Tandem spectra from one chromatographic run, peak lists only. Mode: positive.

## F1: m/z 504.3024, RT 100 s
dominant [over 33%] | 504.3046 363.2910
intermediate [8 to 33%] | 486.2961 487.3570
minor [up to 8%] | 444.2782 486.3451 332.2954 445.2888 414.2388 360.2156

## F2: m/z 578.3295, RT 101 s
dominant [over 33%] | 578.3312
intermediate [8 to 33%] | 518.3157 104.1073
minor [up to 8%] | 459.2489 480.2907 462.2863 526.3054 475.2282 560.3081 543.2584

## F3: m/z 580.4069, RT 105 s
dominant [over 33%] | 522.3561
intermediate [8 to 33%] | 184.0731 580.4050
minor [up to 8%] | 539.1342 531.2744 497.0840 504.3553 497.1003 149.0981

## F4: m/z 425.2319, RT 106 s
dominant [over 33%] | 425.2304 227.1769 249.1755 304.9113
intermediate [8 to 33%] | 249.9525 133.0626 222.8962 222.7929
minor [up to 8%] | 129.0614 101.0201

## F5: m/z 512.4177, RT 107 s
dominant [over 33%] | 495.4070 184.0743 477.3926 512.4150 185.0745 186.0769 459.3794
intermediate [8 to 33%] | 327.2052 441.3765 431.3952

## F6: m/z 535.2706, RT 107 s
dominant [over 33%] | 535.2709
intermediate [8 to 33%] | 59.0627 184.0734
minor [up to 8%] | 476.2538 475.2747 414.9414 255.1626 487.3259 435.1581 119.0956

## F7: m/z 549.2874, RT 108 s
dominant [over 33%] | 504.3377
intermediate [8 to 33%] | 59.0634 184.0717 485.2842 336.1931 522.3543 104.1066 520.2472 519.2594 235.1430

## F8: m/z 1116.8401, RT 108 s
dominant [over 33%] | 522.3557
intermediate [8 to 33%] | 523.3611 1116.8265 524.3649
minor [up to 8%] | 836.5009 544.3517 1056.6525 504.3475 544.3282

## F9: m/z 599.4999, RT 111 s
dominant [over 33%] | 319.1941
intermediate [8 to 33%] | 337.2045

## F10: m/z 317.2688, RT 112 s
dominant [over 33%] | 256.9710 281.2434 300.2550 196.9166 86.0975 196.9284
intermediate [8 to 33%] | 245.2233 282.2524 147.1184 98.9759

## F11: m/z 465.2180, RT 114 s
dominant [over 33%] | 235.1470 331.1505
intermediate [8 to 33%] | 220.1238 237.1611 281.1100 259.0125 119.0869 299.1205 223.1452 213.0444

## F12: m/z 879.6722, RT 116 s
dominant [over 33%] | 599.4357 319.1952
intermediate [8 to 33%] | 337.2049
minor [up to 8%] | 879.6651 389.2760 511.3588 533.3367 389.2548 843.5219 599.2520

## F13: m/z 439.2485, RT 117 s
dominant [over 33%] | 319.1949 439.2475
intermediate [8 to 33%] | 337.2069 135.0800 263.1261 379.2185
minor [up to 8%] | 207.0983 119.0865 161.1336 133.0648

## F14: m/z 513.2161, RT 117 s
dominant [over 33%] | 457.1508
intermediate [8 to 33%] | 513.2156
minor [up to 8%] | 184.0729 494.3530 495.3996 393.1789 185.0737 495.3608

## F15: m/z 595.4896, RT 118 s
dominant [over 33%] | 184.0729 577.4769 559.4642
intermediate [8 to 33%] | 560.4777 185.0766 498.0927 419.3869 405.3681 595.4916 391.3480

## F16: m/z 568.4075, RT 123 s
dominant [over 33%] | 510.3533
intermediate [8 to 33%] | 568.4093 184.0753
minor [up to 8%] | 492.3403 104.1088 508.3343 497.4281 492.3562 533.2097

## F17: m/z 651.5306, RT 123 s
dominant [over 33%] | 651.5361 184.0745
intermediate [8 to 33%] | 591.3935 369.2094 59.0615 547.3204 185.0734 595.2474
minor [up to 8%] | 631.4208 531.3403

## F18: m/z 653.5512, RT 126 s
dominant [over 33%] | 653.5436
intermediate [8 to 33%] | 597.0973 123.0921 59.0623 184.0708 593.1874 533.3527
minor [up to 8%] | 636.3777 495.0757 533.3218

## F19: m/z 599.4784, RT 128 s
dominant [over 33%] | 599.4759 219.1745 531.2728
intermediate [8 to 33%] | 470.2282
minor [up to 8%] | 119.0868 321.2606 582.3484 163.1107 397.1945 69.0462

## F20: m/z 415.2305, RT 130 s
dominant [over 33%] | 295.1942 313.2058
intermediate [8 to 33%] | 355.2096 373.2346
minor [up to 8%] | 355.2254 119.0843 119.0890

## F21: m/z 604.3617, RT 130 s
dominant [over 33%] | 604.3627
intermediate [8 to 33%] | 74.0961
minor [up to 8%] | 116.1438 74.1062

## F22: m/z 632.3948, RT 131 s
dominant [over 33%] | 632.3918
intermediate [8 to 33%] | 102.1279
minor [up to 8%] | 615.5087 572.3190 614.4135 100.1145 531.2615 468.1501 281.2577 119.0827

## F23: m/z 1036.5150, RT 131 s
dominant [over 33%] | 531.2731 548.2974
intermediate [8 to 33%] | 1036.5106
minor [up to 8%] | 397.2008 119.0857 411.1804 263.1278

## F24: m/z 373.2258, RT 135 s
dominant [over 33%] | 295.1944 313.2043
intermediate [8 to 33%] | 355.2263 356.1033 355.2056
minor [up to 8%] | 271.9390 230.0420 373.2220

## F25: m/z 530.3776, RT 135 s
dominant [over 33%] | 530.3796 471.3047
intermediate [8 to 33%] | 341.3053
minor [up to 8%] | 347.3127 131.0069 528.6745 427.2780 291.2936 426.1347 285.2854

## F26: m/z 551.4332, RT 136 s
dominant [over 33%] | 534.2911 295.1955 551.4373
intermediate [8 to 33%] | 238.1640 119.0846 313.2088 237.1654 120.0904 414.2035 516.2522

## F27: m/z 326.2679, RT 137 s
dominant [over 33%] | 326.2646 308.2548 309.2162
intermediate [8 to 33%] | 264.2678 143.1038 79.0562 309.2379 107.0856 183.1011
minor [up to 8%] | 93.0720

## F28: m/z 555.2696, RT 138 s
dominant [over 33%] | 555.2623 372.0978
intermediate [8 to 33%] | 356.0661
minor [up to 8%] | 371.0966 378.0933

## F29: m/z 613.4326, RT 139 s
dominant [over 33%] | 578.4829 596.4940 560.4757
intermediate [8 to 33%] | 577.4753 595.4912 392.3573 436.3467 279.2322 435.3442
minor [up to 8%] | 405.3708

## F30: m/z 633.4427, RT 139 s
dominant [over 33%] | 633.4445
intermediate [8 to 33%] | 453.1828 513.2048 573.2579
minor [up to 8%] | 371.2163 573.4004 458.3341 353.2026

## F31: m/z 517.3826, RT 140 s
dominant [over 33%] | 461.1873 517.3860
intermediate [8 to 33%] | 405.1221 237.1635 223.0523 237.1445 321.2304 241.1937 349.0724 297.1241

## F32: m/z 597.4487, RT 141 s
dominant [over 33%] | 597.4502 524.3655 579.4966
intermediate [8 to 33%] | 184.0711 561.4831 525.3782 341.2940 506.3734 279.2265
minor [up to 8%] | 580.5217

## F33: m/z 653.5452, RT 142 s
dominant [over 33%] | 653.5463
intermediate [8 to 33%] | 59.0628 636.2891
minor [up to 8%] | 184.0724 633.4397 580.2220 524.3588 123.0911 525.3703 621.4742

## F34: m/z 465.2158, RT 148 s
dominant [over 33%] | 235.1481 331.1474 220.1265
intermediate [8 to 33%] | 237.1646 223.1435 281.1097 465.2112 361.2057 313.1392 119.0871

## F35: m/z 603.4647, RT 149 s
dominant [over 33%] | 321.2099 603.4645
intermediate [8 to 33%] | 339.2211

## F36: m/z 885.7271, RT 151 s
dominant [over 33%] | 603.4642 321.2101
intermediate [8 to 33%] | 885.7206 339.2225
minor [up to 8%] | 825.5063 603.3038

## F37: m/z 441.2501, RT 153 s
dominant [over 33%] | 321.2096
intermediate [8 to 33%] | 339.2234 381.2321
minor [up to 8%] | 441.2530 399.2356 322.2144 381.2561

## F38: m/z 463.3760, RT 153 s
dominant [over 33%] | 463.3739 427.3519 403.2122
intermediate [8 to 33%] | 165.0955 427.3782 430.0808 446.1308 342.0186 203.1046 177.0910

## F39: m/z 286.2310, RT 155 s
dominant [over 33%] | 255.2117
intermediate [8 to 33%] | 185.1358 183.1163 286.2329 147.1154 157.1025 271.2077 171.1138 131.0891 128.0638

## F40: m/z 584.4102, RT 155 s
dominant [over 33%] | 219.1743 220.1775
minor [up to 8%] | 163.1108 203.1429 567.3811 204.1478

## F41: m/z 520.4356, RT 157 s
dominant [over 33%] | 503.2339 503.4164 377.0925 321.0311 433.1670 184.0745
intermediate [8 to 33%] | 503.3209 467.3931 485.3857 237.1609

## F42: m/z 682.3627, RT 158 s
dominant [over 33%] | 682.3617
intermediate [8 to 33%] | 637.3142 581.2440
minor [up to 8%] | 637.2895 525.1913 659.2701 659.3082 184.0757 469.1110 393.0928

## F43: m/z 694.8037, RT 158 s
dominant [over 33%] | 579.5329 634.4476
intermediate [8 to 33%] | 637.2997 694.8043 581.2429
minor [up to 8%] | 581.2651 686.2990 637.3326 677.5209 665.3030

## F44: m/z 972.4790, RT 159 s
dominant [over 33%] | 637.3055
intermediate [8 to 33%] | 654.3323 581.2432 972.4846
minor [up to 8%] | 525.1793

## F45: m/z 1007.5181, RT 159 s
dominant [over 33%] | 637.3022 724.4061
intermediate [8 to 33%] | 581.2412 654.3329 1007.5307
minor [up to 8%] | 947.5168 88.1123 998.9088 638.3149

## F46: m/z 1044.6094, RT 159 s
dominant [over 33%] | 637.3057 654.3323
intermediate [8 to 33%] | 1044.6091 581.2430
minor [up to 8%] | 391.2851 974.9297

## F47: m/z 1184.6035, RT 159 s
dominant [over 33%] | 531.2750 1184.5973
intermediate [8 to 33%] | 548.2999
minor [up to 8%] | 637.3044 397.2016 411.1824 119.0854 307.1181

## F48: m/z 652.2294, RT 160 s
dominant [over 33%] | 637.3051 581.2516
intermediate [8 to 33%] | 184.0738 637.2825 652.2364 591.4601 581.2718
minor [up to 8%] | 185.0786 643.3156 339.2130

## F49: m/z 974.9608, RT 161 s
dominant [over 33%] | 637.3057 659.2855 974.9607 638.3089 639.3113
intermediate [8 to 33%] | 654.3323 640.3143 581.2434 655.3339
minor [up to 8%] | 656.3387

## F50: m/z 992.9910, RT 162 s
dominant [over 33%] | 637.3054 695.3586
intermediate [8 to 33%] | 654.3300 662.2997 661.2910 581.2409 660.2853
minor [up to 8%] | 993.0051 638.3173 659.2709

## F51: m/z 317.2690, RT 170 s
dominant [over 33%] | 256.9632 136.9328
intermediate [8 to 33%] | 196.9512 98.9745 229.0429 86.0979 109.1009 196.9243
minor [up to 8%] | 261.1281 83.0848

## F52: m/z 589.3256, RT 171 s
dominant [over 33%] | 589.3276 59.0622
intermediate [8 to 33%] | 440.9868

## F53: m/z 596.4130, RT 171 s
dominant [over 33%] | 596.4074 403.3536 561.4908
intermediate [8 to 33%] | 579.4960 137.0599 578.4820 525.4580 543.3588 543.4832 536.3680

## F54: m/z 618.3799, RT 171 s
dominant [over 33%] | 618.3727 88.1124
intermediate [8 to 33%] | 391.2767 531.2719 488.2382
minor [up to 8%] | 133.0633 582.4280 531.3055 184.0738 219.1767

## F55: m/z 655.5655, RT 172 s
dominant [over 33%] | 638.3051 582.2447
intermediate [8 to 33%] | 655.5626
minor [up to 8%] | 581.2396 526.1807 59.0623 525.1882

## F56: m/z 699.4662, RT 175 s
dominant [over 33%] | 219.1742 699.4720 231.1742
intermediate [8 to 33%] | 639.3394 637.4346 608.3554 639.4519 637.4602 639.4304 682.3262

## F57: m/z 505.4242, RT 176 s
dominant [over 33%] | 487.4183 335.2155 417.1491 88.1096

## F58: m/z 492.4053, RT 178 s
dominant [over 33%] | 475.2947 102.1277 363.1714 419.2323 307.1099
intermediate [8 to 33%] | 251.0480 492.4013 320.3322
minor [up to 8%] | 411.1104 175.1114

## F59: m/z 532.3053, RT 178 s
dominant [over 33%] | 119.0851 237.1621
intermediate [8 to 33%] | 120.0899 133.0640 279.1260 398.2036 412.1824 134.0672 308.1206 209.1338

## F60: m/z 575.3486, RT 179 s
dominant [over 33%] | 433.1527 377.0923 575.3466
intermediate [8 to 33%] | 335.1808 271.2051
minor [up to 8%] | 321.0295 223.0575 279.1144 557.4647 557.4330

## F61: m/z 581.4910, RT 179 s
dominant [over 33%] | 564.4609 581.4972 330.9390 563.4990 525.1575 149.0978
intermediate [8 to 33%] | 563.3264 59.0656

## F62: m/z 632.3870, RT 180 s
dominant [over 33%] | 632.3845
intermediate [8 to 33%] | 435.1702 102.1290 88.1149
minor [up to 8%] | 435.1462 229.0019 532.2644 533.2628 241.0794 183.0317

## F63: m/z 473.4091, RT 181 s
dominant [over 33%] | 473.4046 455.3942
intermediate [8 to 33%] | 189.1042 413.2653
minor [up to 8%] | 88.1194

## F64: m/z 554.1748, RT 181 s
dominant [over 33%] | 371.1007 355.0703
intermediate [8 to 33%] | 281.0490 266.9973 223.0644 554.1786 268.9808
minor [up to 8%] | 207.0373 297.0791 285.0101

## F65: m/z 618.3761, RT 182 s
dominant [over 33%] | 618.3846 88.1134
intermediate [8 to 33%] | 531.2856 600.4526
minor [up to 8%] | 582.4166 88.0762 161.1373

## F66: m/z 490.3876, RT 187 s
dominant [over 33%] | 490.3825 100.1128
intermediate [8 to 33%] | 393.3224 83.0839
minor [up to 8%] | 473.1434

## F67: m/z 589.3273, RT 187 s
dominant [over 33%] | 589.3311 59.0620

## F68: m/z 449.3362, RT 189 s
dominant [over 33%] | 449.3423 59.0630
intermediate [8 to 33%] | 389.2568 367.2889
minor [up to 8%] | 229.1041 243.0139

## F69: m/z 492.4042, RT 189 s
dominant [over 33%] | 475.2962 363.1732 419.2327 307.1082
intermediate [8 to 33%] | 251.0454 102.1281 475.3818
minor [up to 8%] | 367.2742 411.0874 397.0768

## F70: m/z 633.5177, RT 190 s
dominant [over 33%] | 633.5118 615.4323
intermediate [8 to 33%] | 353.2071 573.2720 472.1493 299.1362 351.1922 580.4276 591.4365 573.3717

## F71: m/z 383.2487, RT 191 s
dominant [over 33%] | 323.2250 341.2350
intermediate [8 to 33%] | 383.2509 359.2438
minor [up to 8%] | 340.1678

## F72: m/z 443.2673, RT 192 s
dominant [over 33%] | 323.2269 443.2715 341.2393 309.2128
intermediate [8 to 33%] | 383.2503 327.2222 401.2643
minor [up to 8%] | 309.1944 383.2256 359.2486

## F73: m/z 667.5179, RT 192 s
dominant [over 33%] | 667.5185
intermediate [8 to 33%] | 323.2258 607.4964 341.2371 309.2095
minor [up to 8%] | 327.2173 383.2477 625.5232 625.4957 353.2344

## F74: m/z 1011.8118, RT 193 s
dominant [over 33%] | 667.5181 1011.8110
intermediate [8 to 33%] | 727.5396
minor [up to 8%] | 685.5268 309.2112 653.5010 635.4895 951.7918 327.2211 383.2449

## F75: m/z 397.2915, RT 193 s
dominant [over 33%] | 285.1667 149.0195 250.0799
intermediate [8 to 33%] | 380.2126 380.2250 397.2937 155.0295 173.0427
minor [up to 8%] | 71.0901

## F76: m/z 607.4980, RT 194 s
dominant [over 33%] | 607.4943 323.2214
intermediate [8 to 33%] | 341.2376 219.1756 323.2444 479.3271
minor [up to 8%] | 431.3920 487.2901

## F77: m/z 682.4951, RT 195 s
dominant [over 33%] | 682.4910
intermediate [8 to 33%] | 664.4793 430.2549 327.2887 324.1807
minor [up to 8%] | 608.4449 338.1974 356.2141 622.4754 342.1949

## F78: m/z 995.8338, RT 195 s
dominant [over 33%] | 651.5388 995.8287 711.5552
intermediate [8 to 33%] | 597.4056 637.5152 219.1740 935.7426
minor [up to 8%] | 651.4373 711.5851 935.7102

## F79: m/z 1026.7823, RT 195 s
dominant [over 33%] | 682.4907 742.5182 1026.7830
intermediate [8 to 33%] | 324.1650 664.4760 682.3252 870.2548 681.5328 682.4617
minor [up to 8%] | 930.7262

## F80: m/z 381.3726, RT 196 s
dominant [over 33%] | 323.2307 341.2306
intermediate [8 to 33%] | 260.9586 195.1285 263.2744 196.1224 363.3697 102.9672 57.0724 69.0715

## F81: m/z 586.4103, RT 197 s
dominant [over 33%] | 569.3817
intermediate [8 to 33%] | 119.0887 289.2542 466.2372 195.0343 500.2586
minor [up to 8%] | 135.0798 526.2606 526.2708 435.3082

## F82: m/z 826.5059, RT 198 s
dominant [over 33%] | 826.4980
intermediate [8 to 33%] | 782.5059 706.4687 766.4991
minor [up to 8%] | 436.3446 391.2823 481.2119 705.4382 809.3683 482.2207

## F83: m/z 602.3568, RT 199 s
dominant [over 33%] | 602.3488
minor [up to 8%] | 166.0245 384.1852 482.2260 500.2444 542.2220 391.2758 219.1692

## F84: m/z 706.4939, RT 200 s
dominant [over 33%] | 706.5011 184.0726
intermediate [8 to 33%] | 316.1755
minor [up to 8%] | 315.1534 688.4301 185.0768 646.4301 499.2537 316.1599

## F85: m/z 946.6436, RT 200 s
dominant [over 33%] | 602.3563
intermediate [8 to 33%] | 886.3253 886.5204
minor [up to 8%] | 946.6569

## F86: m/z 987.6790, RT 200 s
dominant [over 33%] | 597.3969 219.1745
intermediate [8 to 33%] | 391.2883
minor [up to 8%] | 580.3698 987.6846 927.5330 597.4673 524.3219 391.2754 894.4531

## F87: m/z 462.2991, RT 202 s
dominant [over 33%] | 237.1621
intermediate [8 to 33%] | 207.0997 341.0194 135.0808 195.1184 445.1216
minor [up to 8%] | 445.2791 209.1092 131.0847 181.1055

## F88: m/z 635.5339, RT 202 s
dominant [over 33%] | 373.2237 575.3920 59.0636 600.4383
intermediate [8 to 33%] | 177.0891 582.4246 245.1002 355.1983

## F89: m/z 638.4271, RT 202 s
dominant [over 33%] | 582.2780 526.2137 353.1844
intermediate [8 to 33%] | 354.1828 165.0346 297.1280 581.2841 543.0370 59.0603
minor [up to 8%] | 582.2981

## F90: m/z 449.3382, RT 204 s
dominant [over 33%] | 449.3374 59.0630
intermediate [8 to 33%] | 431.3298
minor [up to 8%] | 212.9750

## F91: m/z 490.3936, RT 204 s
dominant [over 33%] | 432.3541 237.1618 100.1137 371.2510
intermediate [8 to 33%] | 166.0460 448.3335 473.1521 455.2189 430.3434 138.0628

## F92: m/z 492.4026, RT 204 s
dominant [over 33%] | 102.1295 363.1703 475.2957 307.1093 419.2367
intermediate [8 to 33%] | 492.4026 251.0449
minor [up to 8%] | 175.1076 403.3136 475.2558

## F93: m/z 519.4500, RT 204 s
dominant [over 33%] | 432.3440 519.4452 166.0507
intermediate [8 to 33%] | 459.3248 413.2649 88.1134
minor [up to 8%] | 182.0491 133.0651 119.0837

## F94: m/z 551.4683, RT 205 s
dominant [over 33%] | 478.3862 533.4742 491.3544 491.2352 516.3644 509.2502 431.2481 497.4477 491.1909
intermediate [8 to 33%] | 509.3489

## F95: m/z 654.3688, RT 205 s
dominant [over 33%] | 637.3387
intermediate [8 to 33%] | 581.2757 654.3651
minor [up to 8%] | 353.1862 525.2110

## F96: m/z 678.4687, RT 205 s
dominant [over 33%] | 678.4641
intermediate [8 to 33%] | 184.0736
minor [up to 8%] | 353.1781 250.0670 618.4398 581.2479 581.2955 661.4291 574.2682 548.2668

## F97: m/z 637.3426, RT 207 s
dominant [over 33%] | 637.3361
intermediate [8 to 33%] | 581.2748 353.1878
minor [up to 8%] | 525.2154 165.0298 297.1173 241.0636 635.3411 337.0253 628.9575

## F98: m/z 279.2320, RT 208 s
dominant [over 33%] | 98.9758 158.9966 149.0226 201.0463
intermediate [8 to 33%] | 159.0326 177.0063 219.0551 177.0446
minor [up to 8%] | 219.0192 116.9866

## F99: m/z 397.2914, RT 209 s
dominant [over 33%] | 397.2953 149.0236
intermediate [8 to 33%] | 380.2223 173.0387 285.1657 155.0300 256.9651 274.9727 338.9684 323.2333

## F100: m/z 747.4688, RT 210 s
dominant [over 33%] | 618.3128 747.4739 506.1903 562.2541 674.3812
intermediate [8 to 33%] | 276.0965 730.4363 600.3031 544.2444 438.2049

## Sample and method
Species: Homo sapiens
This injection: clinical group: metabolic syndrome; material: plasma; time: visit 3
Project: Metabolomics Workbench ST000663 - GNPS - Metabolic Syndrome Plasma Lipidomics
Keywords: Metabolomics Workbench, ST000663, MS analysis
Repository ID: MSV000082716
